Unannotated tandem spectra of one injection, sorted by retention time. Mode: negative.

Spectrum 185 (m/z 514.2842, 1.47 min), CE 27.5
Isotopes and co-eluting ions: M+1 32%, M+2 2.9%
peaks = [(57.1451, 5), (91.9728, 1), (91.9778, 1), (514.2847, 100)]

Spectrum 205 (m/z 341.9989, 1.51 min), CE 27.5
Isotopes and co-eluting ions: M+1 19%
peaks = [(85.9307, 5), (91.9755, 4), (101.9260, 17), (102.9340, 7), (156.9685, 15), (165.9673, 5), (210.0311, 4), (225.9891, 20), (243.9991, 13), (254.0201, 41), (269.9813, 3), (272.0305, 7), (298.0097, 100), (341.9999, 55)]

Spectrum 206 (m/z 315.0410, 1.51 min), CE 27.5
peaks = [(79.9579, 1), (95.9530, 2), (96.9611, 3), (199.0314, 1), (227.0631, 1), (229.0419, 1), (258.0580, 1), (271.0517, 11), (289.0625, 4), (315.0419, 100)]

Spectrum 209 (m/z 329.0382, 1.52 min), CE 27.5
peaks = [(185.9731, 6), (187.9890, 4), (214.0042, 35), (237.0197, 3), (241.0602, 4), (243.0308, 3), (255.0302, 7), (257.0457, 7), (259.0611, 3), (267.0305, 8), (283.0250, 30), (285.0408, 11), (301.0357, 100), (311.0201, 79)]

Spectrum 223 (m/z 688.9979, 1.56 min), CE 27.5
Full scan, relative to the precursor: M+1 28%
peaks = [(91.9749, 33), (105.9576, 8), (115.8563, 8), (256.0174, 15), (296.1666, 9), (300.0050, 35), (343.9950, 100), (597.5589, 9)]

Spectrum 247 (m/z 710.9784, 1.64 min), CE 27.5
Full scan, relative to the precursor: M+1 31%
peaks = [(91.9765, 35), (116.9207, 10), (135.1358, 10), (300.0054, 45), (343.9962, 100), (389.7924, 13), (475.1927, 12)]

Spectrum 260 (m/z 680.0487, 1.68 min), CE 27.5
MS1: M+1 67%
peaks = [(74.0483, 22), (76.9419, 25), (79.9073, 22), (91.9764, 79), (257.3105, 26), (300.0052, 28), (307.8047, 27), (343.9953, 100), (402.3992, 28), (522.9619, 27)]

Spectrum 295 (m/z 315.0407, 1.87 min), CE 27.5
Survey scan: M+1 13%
peaks = [(199.0314, 2), (227.0629, 1), (229.0415, 1), (243.0209, 1), (257.0362, 1), (271.0517, 12), (271.0811, 1), (289.0620, 4), (315.0417, 100)]

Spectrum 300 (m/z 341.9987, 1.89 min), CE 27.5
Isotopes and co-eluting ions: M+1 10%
peaks = [(91.9775, 6), (101.9261, 21), (102.9337, 10), (156.9684, 17), (225.9893, 17), (230.9348, 5), (243.9992, 16), (254.0204, 53), (272.0310, 8), (298.0098, 100), (320.7890, 5), (341.9997, 52)]

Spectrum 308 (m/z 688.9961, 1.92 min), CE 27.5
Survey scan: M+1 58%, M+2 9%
peaks = [(91.9730, 11), (184.7916, 6), (300.0061, 25), (343.9948, 100)]

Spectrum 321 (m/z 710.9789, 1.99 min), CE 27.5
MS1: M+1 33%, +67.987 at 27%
peaks = [(91.9735, 8), (91.9781, 5), (107.9414, 5), (256.0155, 11), (300.0066, 36), (342.9236, 6), (343.9955, 100), (499.7773, 7), (672.6436, 6)]

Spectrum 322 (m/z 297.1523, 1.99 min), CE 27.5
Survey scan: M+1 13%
peaks = [(71.9666, 1), (73.0180, 1), (73.0703, 1), (91.9735, 1), (146.1535, 1), (183.0130, 2), (267.7447, 1), (297.1532, 100)]

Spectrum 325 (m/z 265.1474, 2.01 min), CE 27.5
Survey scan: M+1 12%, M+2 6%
peaks = [(96.9610, 16), (265.1482, 100)]

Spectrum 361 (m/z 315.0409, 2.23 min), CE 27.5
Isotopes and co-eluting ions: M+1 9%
peaks = [(91.9756, 1), (199.0313, 1), (227.0619, 1), (229.0411, 1), (271.0518, 12), (289.0620, 4), (315.0418, 100)]

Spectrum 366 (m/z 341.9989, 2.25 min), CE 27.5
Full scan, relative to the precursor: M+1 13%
peaks = [(91.9731, 14), (91.9781, 10), (101.9258, 18), (110.1494, 9), (156.9679, 12), (225.9902, 15), (254.0209, 39), (278.2090, 10), (298.0098, 100), (341.9999, 45)]

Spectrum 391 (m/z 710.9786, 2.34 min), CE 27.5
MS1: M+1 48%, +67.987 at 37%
peaks = [(58.9910, 8), (91.9733, 28), (108.0496, 9), (111.0006, 10), (300.0058, 37), (343.9950, 100), (513.1697, 12)]

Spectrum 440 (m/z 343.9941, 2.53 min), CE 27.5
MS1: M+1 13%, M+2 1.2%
peaks = [(87.9259, 3), (91.9777, 3), (103.9214, 21), (104.9292, 9), (158.9635, 12), (167.9635, 4), (212.0260, 5), (227.9849, 18), (245.9949, 13), (256.0158, 50), (271.9726, 4), (274.0265, 9), (300.0053, 100), (343.9951, 60)]

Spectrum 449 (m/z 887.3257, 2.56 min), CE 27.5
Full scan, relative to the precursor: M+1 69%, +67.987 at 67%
peaks = [(91.9726, 100), (91.9789, 72), (93.8660, 33), (95.8630, 28), (166.8628, 33), (318.1915, 39), (405.1697, 43), (570.5101, 37)]

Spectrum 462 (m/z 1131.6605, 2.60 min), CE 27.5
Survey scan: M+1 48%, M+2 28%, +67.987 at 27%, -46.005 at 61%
peaks = [(91.9750, 70), (93.9151, 11), (126.8848, 11), (242.0810, 13), (259.9326, 11), (303.2339, 100), (486.0961, 12), (528.3084, 75), (545.8580, 15), (817.5089, 13)]

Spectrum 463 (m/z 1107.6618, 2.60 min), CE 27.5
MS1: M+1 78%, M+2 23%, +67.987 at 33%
peaks = [(91.9751, 9), (141.0090, 5), (169.0381, 5), (224.0703, 15), (242.0809, 5), (279.2332, 100), (303.2331, 98), (421.1785, 5), (456.1361, 5), (504.3111, 78), (522.3434, 6), (528.3101, 77), (731.3960, 6)]

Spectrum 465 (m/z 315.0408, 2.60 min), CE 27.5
peaks = [(91.9767, 5), (199.0313, 1), (257.1347, 1), (271.0512, 9), (289.0636, 4), (315.0417, 100)]

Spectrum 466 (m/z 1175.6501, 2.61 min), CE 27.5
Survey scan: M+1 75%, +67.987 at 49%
peaks = [(82.8885, 13), (91.9751, 49), (112.9872, 100), (207.2641, 15), (303.2333, 20), (347.8075, 15), (578.2164, 16), (865.7969, 16)]

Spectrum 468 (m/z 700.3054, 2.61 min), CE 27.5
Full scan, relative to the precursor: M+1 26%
peaks = [(66.9610, 25), (83.9828, 32), (91.9739, 100), (114.9254, 35), (157.9737, 36), (163.1158, 35), (185.0595, 37), (350.0079, 40)]

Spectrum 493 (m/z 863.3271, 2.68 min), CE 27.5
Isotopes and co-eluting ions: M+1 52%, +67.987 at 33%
peaks = [(91.9725, 78), (91.9778, 100), (237.7660, 51), (301.2937, 54), (343.9944, 93), (370.1111, 48), (494.7799, 48)]

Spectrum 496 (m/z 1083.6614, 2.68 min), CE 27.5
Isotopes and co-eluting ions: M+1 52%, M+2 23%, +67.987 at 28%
peaks = [(91.9718, 3), (91.9781, 5), (224.0702, 9), (242.0797, 2), (279.2332, 100), (504.3100, 98)]

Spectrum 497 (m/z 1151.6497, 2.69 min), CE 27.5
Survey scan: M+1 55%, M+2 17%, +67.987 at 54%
peaks = [(91.9758, 43), (97.9952, 6), (112.9872, 100), (186.8283, 6), (279.2331, 18), (504.3072, 16)]

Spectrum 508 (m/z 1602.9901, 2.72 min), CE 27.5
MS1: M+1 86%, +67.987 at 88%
peaks = [(124.6407, 13), (126.3503, 14), (150.8000, 13), (175.3192, 14), (193.0961, 14), (279.2344, 41), (306.1944, 19), (346.7463, 21), (451.6624, 20), (479.1385, 21), (504.3088, 100), (516.7311, 25), (718.7159, 24), (1379.3055, 28)]

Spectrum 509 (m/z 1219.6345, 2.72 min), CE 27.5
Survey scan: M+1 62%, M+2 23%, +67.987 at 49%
peaks = [(91.9746, 100), (112.9871, 99), (115.9664, 13), (392.4412, 18), (443.4732, 17), (709.9359, 17)]

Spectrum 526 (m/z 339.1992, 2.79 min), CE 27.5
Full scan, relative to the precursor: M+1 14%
peaks = [(91.9759, 5), (277.9753, 3), (311.9361, 3), (339.2001, 100)]

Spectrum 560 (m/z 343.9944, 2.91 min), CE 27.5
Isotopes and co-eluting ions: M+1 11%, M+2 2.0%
peaks = [(87.9260, 4), (91.9760, 3), (103.9215, 16), (104.9296, 11), (158.9636, 13), (212.0265, 7), (227.9851, 21), (245.9947, 12), (256.0159, 42), (271.9751, 4), (274.0267, 7), (299.9707, 4), (300.0054, 100), (343.9955, 55)]

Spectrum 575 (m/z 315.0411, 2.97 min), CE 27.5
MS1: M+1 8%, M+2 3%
peaks = [(60.0223, 1), (69.0834, 1), (91.9776, 1), (103.9724, 1), (138.1130, 1), (199.0303, 2), (227.0628, 2), (229.0424, 1), (271.0515, 11), (271.0803, 1), (285.7255, 1), (289.0617, 4), (315.0417, 100)]

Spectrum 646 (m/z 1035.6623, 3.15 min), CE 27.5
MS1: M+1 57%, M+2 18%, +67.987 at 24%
peaks = [(91.9763, 11), (141.0735, 2), (224.0701, 8), (255.2062, 2), (255.2336, 100), (255.2614, 2), (256.2367, 43), (317.0233, 2), (366.0903, 2), (480.3102, 75), (481.3138, 69), (560.2282, 2)]

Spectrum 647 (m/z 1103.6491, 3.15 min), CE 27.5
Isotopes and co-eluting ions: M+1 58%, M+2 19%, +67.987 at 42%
peaks = [(86.9053, 3), (91.9745, 5), (112.9871, 100), (156.1529, 3), (173.2185, 4), (250.8530, 3), (255.2336, 13), (388.8878, 3), (450.3876, 4), (480.3084, 22), (1000.6320, 3)]

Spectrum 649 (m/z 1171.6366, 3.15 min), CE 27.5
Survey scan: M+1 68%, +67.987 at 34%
peaks = [(91.9763, 20), (94.8755, 7), (109.0588, 8), (112.9873, 100), (158.8474, 8), (168.0361, 7), (180.8526, 8), (193.8641, 7), (202.1194, 7), (256.1464, 8), (480.3080, 11), (498.0397, 8), (569.8026, 8)]

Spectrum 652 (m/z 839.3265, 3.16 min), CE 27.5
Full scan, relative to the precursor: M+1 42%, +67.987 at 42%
peaks = [(91.9762, 100), (132.1441, 17), (161.0087, 16), (184.8374, 22), (498.3481, 17)]

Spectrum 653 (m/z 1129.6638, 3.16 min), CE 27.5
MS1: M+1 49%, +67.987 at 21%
peaks = [(91.9767, 17), (112.9873, 100), (119.9234, 14), (676.8146, 15), (928.2523, 16)]

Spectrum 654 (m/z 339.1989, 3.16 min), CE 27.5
peaks = [(62.9449, 1), (91.9748, 14), (190.1957, 2), (243.8439, 2), (339.2003, 100)]

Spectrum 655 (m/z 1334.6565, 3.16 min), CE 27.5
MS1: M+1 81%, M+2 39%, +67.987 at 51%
peaks = [(270.8914, 25), (291.1440, 26), (300.0057, 69), (343.9968, 100), (386.8410, 23), (439.5145, 28), (448.9772, 24), (553.9376, 26), (766.7778, 28)]

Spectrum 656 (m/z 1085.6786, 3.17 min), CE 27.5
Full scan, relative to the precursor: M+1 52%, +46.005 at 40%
peaks = [(91.9767, 100), (160.8621, 18), (255.2330, 48), (305.2486, 89), (346.3147, 18), (398.2920, 18), (422.2249, 25), (480.3097, 40), (518.5714, 19), (530.3253, 50), (643.7704, 23), (844.8516, 19), (1034.6132, 23)]

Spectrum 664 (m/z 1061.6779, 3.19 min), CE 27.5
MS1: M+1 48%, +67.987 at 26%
peaks = [(91.9764, 14), (224.0683, 6), (242.0808, 5), (255.2337, 75), (281.2488, 100), (474.8539, 6), (480.3097, 79), (506.3250, 75), (523.9916, 6), (673.5032, 6)]

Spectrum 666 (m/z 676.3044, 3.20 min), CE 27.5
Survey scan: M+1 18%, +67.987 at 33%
peaks = [(57.9450, 21), (91.9752, 100), (94.0002, 30), (136.9277, 28), (320.9423, 34), (359.7416, 29), (529.9002, 36)]

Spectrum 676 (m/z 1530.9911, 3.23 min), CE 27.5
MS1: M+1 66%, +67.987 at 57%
peaks = [(140.9773, 41), (141.5759, 44), (142.2363, 44), (157.9555, 43), (193.0615, 45), (255.2337, 70), (480.3112, 100), (507.3465, 58), (629.7394, 51), (782.8734, 59)]

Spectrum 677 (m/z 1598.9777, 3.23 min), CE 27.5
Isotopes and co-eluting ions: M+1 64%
peaks = [(115.9827, 47), (132.0429, 45), (133.4120, 41), (190.9021, 56), (196.3192, 60), (243.1833, 69), (280.5837, 70), (285.8214, 57), (344.4029, 67), (426.8650, 73), (480.6261, 71), (689.0881, 78), (813.7778, 85), (1292.8463, 100)]

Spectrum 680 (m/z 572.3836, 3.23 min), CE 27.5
peaks = [(91.9747, 3), (224.0699, 9), (242.0809, 3), (287.2534, 3), (287.2864, 100), (287.3194, 3), (512.3618, 31)]

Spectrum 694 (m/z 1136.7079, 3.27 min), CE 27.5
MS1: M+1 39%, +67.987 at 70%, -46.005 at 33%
peaks = [(91.9769, 33), (112.9876, 100), (195.1043, 24), (250.7883, 23), (554.4229, 28), (635.0775, 26), (646.2809, 31)]

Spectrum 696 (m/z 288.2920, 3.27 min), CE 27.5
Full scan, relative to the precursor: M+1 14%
peaks = [(51.9207, 2), (57.9455, 3), (76.0145, 3), (91.9735, 6), (91.9781, 3), (131.0159, 4), (138.9843, 4), (171.0784, 3), (200.1920, 4), (288.2928, 100)]

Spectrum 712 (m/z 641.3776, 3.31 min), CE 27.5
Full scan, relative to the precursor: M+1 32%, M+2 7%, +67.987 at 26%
peaks = [(56.4527, 20), (75.4006, 26), (77.0832, 21), (91.9775, 100), (101.8031, 21), (112.9869, 42), (166.7301, 21), (173.4213, 23), (181.5887, 23)]

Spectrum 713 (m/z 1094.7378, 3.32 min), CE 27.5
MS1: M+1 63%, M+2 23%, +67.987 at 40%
peaks = [(77.8918, 7), (91.9722, 14), (91.9784, 25), (189.0469, 7), (193.7911, 7), (224.0699, 19), (281.2488, 91), (288.2928, 98), (301.7217, 7), (506.3255, 100), (513.3689, 97), (716.5073, 7), (839.5598, 8), (1014.5906, 7)]

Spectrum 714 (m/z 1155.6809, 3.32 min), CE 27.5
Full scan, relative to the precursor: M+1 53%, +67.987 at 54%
peaks = [(91.9742, 43), (112.9872, 100), (247.9212, 15), (561.5940, 16), (911.0029, 19)]

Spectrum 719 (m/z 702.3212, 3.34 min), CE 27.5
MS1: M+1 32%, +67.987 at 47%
peaks = [(60.9094, 41), (66.9689, 41), (91.9766, 100), (112.9872, 96), (153.8889, 43), (210.1317, 45), (453.7796, 51), (636.7642, 54)]

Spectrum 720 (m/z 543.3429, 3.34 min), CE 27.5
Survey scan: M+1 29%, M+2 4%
peaks = [(152.9971, 6), (222.0177, 3), (254.0438, 4), (288.2929, 100), (511.3172, 3), (543.3436, 10)]

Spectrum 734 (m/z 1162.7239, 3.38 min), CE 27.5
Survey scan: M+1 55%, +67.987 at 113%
peaks = [(91.9756, 100), (112.9866, 48), (215.2021, 43), (316.1149, 41), (659.6339, 49), (914.3318, 44)]

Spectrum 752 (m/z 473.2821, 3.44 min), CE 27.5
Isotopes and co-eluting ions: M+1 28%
peaks = [(91.9740, 6), (91.9789, 3), (255.3226, 3), (306.1310, 3), (397.6879, 2), (403.1519, 3), (407.0174, 3), (473.2829, 100)]

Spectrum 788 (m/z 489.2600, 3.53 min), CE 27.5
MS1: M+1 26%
peaks = [(91.9753, 35), (104.0674, 9), (271.2809, 11), (489.2606, 100)]

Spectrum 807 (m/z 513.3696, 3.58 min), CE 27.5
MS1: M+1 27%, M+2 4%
peaks = [(66.8966, 3), (91.9749, 10), (102.0015, 4), (191.9167, 4), (224.0709, 9), (279.1422, 4), (288.2927, 100), (330.9422, 5), (343.7252, 4), (353.2742, 4), (401.7116, 4), (513.3668, 9)]

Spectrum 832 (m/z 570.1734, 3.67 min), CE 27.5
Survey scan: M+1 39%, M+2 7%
peaks = [(62.9356, 13), (91.9729, 19), (91.9776, 23), (146.1396, 15), (316.2513, 16), (450.5359, 16), (466.2621, 16), (511.1613, 100), (526.1837, 35), (536.9406, 18)]

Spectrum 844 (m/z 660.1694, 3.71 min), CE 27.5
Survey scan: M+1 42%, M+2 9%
peaks = [(55.0111, 3), (66.9097, 4), (91.9735, 11), (92.9333, 4), (111.1148, 5), (177.8675, 4), (209.8941, 4), (461.1209, 4), (511.1592, 16), (526.1810, 26), (570.1711, 31), (602.1633, 100), (606.2831, 4), (627.9157, 4)]

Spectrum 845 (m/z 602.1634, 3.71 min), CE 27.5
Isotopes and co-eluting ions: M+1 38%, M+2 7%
peaks = [(62.9086, 59), (72.9672, 50), (90.0886, 54), (91.9747, 100), (110.0762, 59), (113.0591, 55), (602.1648, 83)]

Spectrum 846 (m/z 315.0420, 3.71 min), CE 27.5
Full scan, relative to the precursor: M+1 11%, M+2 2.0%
peaks = [(58.0350, 1), (67.9803, 1), (67.9872, 1), (91.9753, 2), (119.9971, 1), (165.9465, 1), (199.0306, 1), (271.0521, 12), (289.0622, 4), (315.0419, 100)]

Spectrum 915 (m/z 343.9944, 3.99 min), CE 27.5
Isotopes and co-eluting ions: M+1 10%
peaks = [(91.9723, 12), (91.9781, 14), (95.9997, 6), (103.9214, 18), (104.9294, 11), (158.9633, 12), (187.2332, 8), (212.0262, 7), (227.9849, 24), (245.9939, 17), (256.0146, 48), (300.0055, 100), (343.9963, 55)]

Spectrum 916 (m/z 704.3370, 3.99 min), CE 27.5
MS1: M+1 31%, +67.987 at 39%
peaks = [(51.9707, 17), (72.9068, 18), (91.9734, 65), (97.8831, 20), (112.9419, 25), (112.9872, 100), (115.8629, 24), (236.7372, 21), (401.0707, 23), (555.8836, 24)]

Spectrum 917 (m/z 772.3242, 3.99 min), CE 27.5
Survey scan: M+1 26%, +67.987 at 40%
peaks = [(55.0015, 23), (60.0515, 24), (91.9740, 100), (112.9871, 84), (216.8158, 34), (566.5004, 33)]

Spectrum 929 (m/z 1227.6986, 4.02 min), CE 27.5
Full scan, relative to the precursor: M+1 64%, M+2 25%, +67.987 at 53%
peaks = [(91.9720, 10), (91.9786, 11), (101.9972, 3), (112.9872, 100), (180.9750, 7), (285.1245, 4), (450.9402, 3), (508.3394, 9), (692.8611, 4), (1067.0803, 4)]

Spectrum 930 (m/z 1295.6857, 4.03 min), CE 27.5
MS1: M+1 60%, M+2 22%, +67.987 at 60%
peaks = [(91.9707, 9), (91.9771, 28), (112.9871, 100), (167.9718, 5), (180.9753, 15), (444.9098, 6)]

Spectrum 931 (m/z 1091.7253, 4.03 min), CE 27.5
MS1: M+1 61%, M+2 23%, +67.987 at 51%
peaks = [(91.9725, 3), (224.0701, 8), (242.0806, 2), (283.2646, 83), (508.3415, 100)]

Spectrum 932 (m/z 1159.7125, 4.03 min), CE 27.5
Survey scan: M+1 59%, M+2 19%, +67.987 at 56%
peaks = [(84.0664, 2), (112.9870, 100), (137.9667, 2), (283.2652, 8), (508.3416, 16), (740.8500, 3)]

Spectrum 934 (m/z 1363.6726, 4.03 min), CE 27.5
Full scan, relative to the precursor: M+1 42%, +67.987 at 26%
peaks = [(112.9869, 100), (132.1342, 16), (135.0814, 16), (248.9622, 26), (270.8920, 14), (278.9541, 18), (303.3647, 16), (445.7021, 17), (576.6097, 16), (577.5297, 17)]

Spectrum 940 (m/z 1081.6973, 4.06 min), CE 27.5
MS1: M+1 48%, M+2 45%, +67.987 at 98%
peaks = [(88.8675, 11), (91.9717, 27), (91.9779, 37), (149.0488, 11), (283.2652, 68), (372.8529, 13), (453.8439, 13), (508.3412, 100), (604.6555, 16), (933.8383, 14)]

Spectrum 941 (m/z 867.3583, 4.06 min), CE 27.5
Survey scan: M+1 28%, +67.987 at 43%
peaks = [(91.9716, 59), (91.9778, 100), (176.1394, 25), (243.9933, 35), (289.0839, 27), (308.0933, 27), (407.0796, 22), (409.9103, 27), (413.3053, 25), (500.9104, 25), (614.2778, 26), (617.1880, 26)]

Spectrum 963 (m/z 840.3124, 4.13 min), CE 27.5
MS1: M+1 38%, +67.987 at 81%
peaks = [(91.9759, 100), (112.9876, 64), (157.0291, 24), (159.8426, 20), (410.7261, 23), (422.2045, 28), (626.7950, 26)]

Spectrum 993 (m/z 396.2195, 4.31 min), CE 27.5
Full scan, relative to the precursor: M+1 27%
peaks = [(69.9963, 2), (91.9731, 3), (91.9780, 3), (163.8858, 2), (266.1963, 2), (396.2183, 100)]

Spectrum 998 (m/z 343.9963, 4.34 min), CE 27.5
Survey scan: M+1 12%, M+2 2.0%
peaks = [(91.9772, 8), (103.9213, 23), (104.9294, 9), (106.9533, 5), (158.9641, 14), (182.2039, 5), (227.9847, 24), (245.9953, 13), (256.0154, 50), (271.9747, 8), (274.0270, 9), (300.0053, 100), (301.9954, 5), (343.9952, 62)]

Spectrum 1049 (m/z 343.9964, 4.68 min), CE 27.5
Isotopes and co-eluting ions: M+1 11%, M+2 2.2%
peaks = [(73.9971, 3), (91.9772, 6), (103.9215, 23), (104.9293, 9), (134.0003, 3), (142.9688, 5), (158.9634, 12), (191.8377, 3), (227.9850, 24), (245.9947, 17), (256.0160, 42), (274.0245, 6), (300.0050, 100), (343.9953, 65)]

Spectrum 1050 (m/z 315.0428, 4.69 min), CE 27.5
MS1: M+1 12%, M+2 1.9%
peaks = [(87.9419, 1), (100.8636, 1), (119.0317, 1), (199.0320, 3), (199.0813, 1), (227.0632, 1), (271.0518, 11), (289.0624, 6), (315.0418, 100)]

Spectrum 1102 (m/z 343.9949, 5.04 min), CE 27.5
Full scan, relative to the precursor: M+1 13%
peaks = [(91.9772, 9), (103.9216, 20), (104.9291, 10), (158.9635, 15), (212.0263, 7), (227.9843, 20), (245.9952, 12), (256.0161, 46), (271.9724, 7), (274.0265, 9), (300.0057, 100), (343.9951, 66)]

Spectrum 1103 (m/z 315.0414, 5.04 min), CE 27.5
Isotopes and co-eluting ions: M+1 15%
peaks = [(91.9745, 4), (182.0924, 2), (227.0612, 2), (236.9346, 2), (271.0526, 12), (289.0640, 2), (315.0419, 100)]

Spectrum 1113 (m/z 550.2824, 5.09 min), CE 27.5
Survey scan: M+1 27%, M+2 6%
peaks = [(61.9882, 4), (63.9044, 2), (72.9943, 2), (87.1191, 2), (91.9720, 4), (91.9775, 6), (96.9612, 7), (271.9351, 3), (272.0385, 3), (465.2364, 4), (465.3045, 100), (550.2811, 22)]

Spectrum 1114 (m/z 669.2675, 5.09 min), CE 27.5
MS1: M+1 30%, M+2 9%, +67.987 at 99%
peaks = [(91.9734, 15), (142.0548, 5), (428.0735, 5), (457.1981, 6), (465.3047, 100), (549.0510, 6)]

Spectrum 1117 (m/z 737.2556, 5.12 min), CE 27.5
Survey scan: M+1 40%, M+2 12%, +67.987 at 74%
peaks = [(91.9720, 10), (91.9768, 12), (246.1248, 7), (282.2211, 7), (342.3445, 8), (465.3051, 100), (465.9137, 8), (533.2925, 22)]

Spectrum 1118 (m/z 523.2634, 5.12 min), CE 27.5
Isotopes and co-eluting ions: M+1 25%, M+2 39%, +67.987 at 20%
peaks = [(76.9143, 4), (91.9732, 9), (91.9782, 6), (92.9097, 4), (96.9608, 5), (320.2317, 5), (465.3052, 100), (494.2993, 5), (523.2619, 14)]

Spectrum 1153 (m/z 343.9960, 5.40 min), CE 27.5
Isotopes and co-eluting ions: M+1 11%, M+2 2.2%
peaks = [(91.9742, 12), (103.9214, 21), (104.9291, 12), (139.8336, 6), (149.1111, 6), (158.9642, 19), (227.9835, 16), (245.9956, 10), (256.0153, 54), (274.0259, 13), (300.0052, 100), (329.0826, 8), (340.7953, 8), (343.9953, 64)]

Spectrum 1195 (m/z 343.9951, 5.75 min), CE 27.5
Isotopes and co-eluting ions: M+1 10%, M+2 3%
peaks = [(76.8743, 7), (91.9747, 27), (103.9218, 17), (155.8633, 7), (158.9636, 10), (191.8224, 7), (204.1819, 7), (227.9859, 14), (235.0059, 7), (245.9955, 11), (256.0160, 58), (300.0050, 100), (334.3927, 7), (343.9954, 52)]

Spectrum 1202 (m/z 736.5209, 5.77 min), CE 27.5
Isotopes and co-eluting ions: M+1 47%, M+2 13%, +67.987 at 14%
peaks = [(81.8396, 5), (91.9723, 1), (91.9783, 1), (736.5200, 100)]

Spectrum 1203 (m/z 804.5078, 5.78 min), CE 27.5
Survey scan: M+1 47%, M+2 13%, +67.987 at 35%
peaks = [(73.0463, 2), (74.0664, 2), (91.9720, 5), (91.9774, 6), (229.0678, 3), (255.1386, 3), (291.0225, 3), (315.1372, 3), (533.1641, 3), (561.6224, 3), (628.4921, 4), (639.8887, 4), (736.5202, 100)]

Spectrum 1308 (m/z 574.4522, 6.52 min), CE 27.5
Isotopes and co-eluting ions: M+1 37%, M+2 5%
peaks = [(91.9764, 2), (127.1685, 1), (202.7695, 1), (204.8253, 1), (574.4517, 100)]

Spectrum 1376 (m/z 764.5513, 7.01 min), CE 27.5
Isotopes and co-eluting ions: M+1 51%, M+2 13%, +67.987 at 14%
peaks = [(59.9532, 2), (71.9221, 2), (84.9544, 5), (91.9725, 4), (91.9784, 3), (279.2334, 4), (303.2333, 2), (332.1884, 2), (420.2141, 2), (645.4724, 2), (764.5515, 100)]

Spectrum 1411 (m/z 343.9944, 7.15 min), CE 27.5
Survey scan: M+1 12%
peaks = [(91.9762, 53), (99.9815, 11), (103.9218, 17), (108.9216, 12), (117.8689, 11), (142.9328, 11), (157.9887, 10), (198.8354, 13), (212.0279, 13), (227.9853, 17), (245.9946, 19), (256.0152, 52), (300.0045, 100), (343.9949, 50)]

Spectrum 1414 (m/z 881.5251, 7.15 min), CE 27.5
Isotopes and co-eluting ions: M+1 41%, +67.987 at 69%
peaks = [(91.9774, 41), (112.9871, 100), (147.8192, 13), (406.4905, 11), (756.8841, 12), (812.2904, 13)]

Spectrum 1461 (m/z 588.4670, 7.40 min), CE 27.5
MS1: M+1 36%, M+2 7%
peaks = [(84.9082, 2), (91.9764, 8), (116.1386, 2), (140.0683, 2), (234.0476, 2), (257.0870, 2), (288.8425, 2), (451.0583, 2), (588.4677, 100)]

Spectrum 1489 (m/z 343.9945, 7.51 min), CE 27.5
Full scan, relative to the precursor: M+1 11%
peaks = [(91.9737, 16), (91.9786, 13), (103.9214, 22), (104.9293, 17), (227.9851, 19), (241.7930, 12), (256.0161, 55), (271.9721, 15), (300.0053, 100), (343.9958, 46)]

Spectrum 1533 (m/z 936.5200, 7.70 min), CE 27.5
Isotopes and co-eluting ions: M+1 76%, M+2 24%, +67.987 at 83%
peaks = [(91.9730, 16), (91.9785, 18), (112.9870, 100), (141.8466, 8), (232.9922, 8), (415.2054, 10), (644.5170, 9)]

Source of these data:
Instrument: Thermo Q Exactive Orbitrap
Run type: pooled QC
Sample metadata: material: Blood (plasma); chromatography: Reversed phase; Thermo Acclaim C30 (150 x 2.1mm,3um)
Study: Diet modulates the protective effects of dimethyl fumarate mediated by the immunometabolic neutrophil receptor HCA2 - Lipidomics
